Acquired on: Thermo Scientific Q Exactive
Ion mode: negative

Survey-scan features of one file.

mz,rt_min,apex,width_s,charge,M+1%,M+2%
749.315,15.59,9.3e4,10,-,-,-
270.003,15.61,1.3e5,63,-,-,-
141.071,15.64,7.2e5,1,-,-,-
141.070,15.72,7.4e5,5,1,5,-
134.047,15.72,6.7e5,153,-,-,-
293.175,15.72,7.1e5,177,-,-,-
233.086,15.72,1.2e5,16,-,-,-
78.959,15.73,3.8e5,15,-,-,-
264.100,15.73,1.7e5,17,-,-,-
251.097,15.74,1.4e5,15,-,-,-
155.065,15.75,1.7e5,19,-,-,-
147.067,15.75,1.5e5,16,-,-,-
294.179,15.75,1.3e5,163,-,-,-
140.963,15.75,6.8e5,8,-,-,-
356.103,15.78,1.8e5,55,-,-,-
78.959,15.81,3.7e5,2,-,-,-
105.989,15.83,6.5e5,44,-,-,-
305.068,15.84,5.2e5,68,-,-,-
134.894,15.85,2.1e5,30,-,-,-
141.071,15.86,5.3e5,4,-,-,-
78.959,15.86,3.9e5,5,-,-,-
278.000,15.86,3.0e5,24,-,-,-
535.083,15.86,1.2e5,42,-,-,-
320.047,15.87,2.0e5,23,-,-,-
141.069,15.87,4.9e5,2,-,-,-
140.963,15.88,5.1e5,5,-,-,-
78.959,15.93,4.0e5,4,-,-,-
141.071,15.96,3.4e5,5,-,-,-
141.070,15.97,4.2e5,2,-,-,-
155.065,15.99,1.3e5,60,-,-,-
89.024,16.00,3.8e5,148,-,-,-
140.963,16.00,4.0e5,7,-,-,-
78.959,16.00,3.8e5,1,-,-,-
131.035,16.03,1.1e5,77,-,-,-
156.998,16.04,1.2e5,32,-,-,-
78.959,16.05,4.2e5,3,-,-,-
612.147,16.06,2.2e5,57,-,-,-
306.076,16.06,5.9e5,107,1,11,5
346.055,16.06,9.8e4,57,-,-,-
427.025,16.07,1.1e5,51,-,-,-
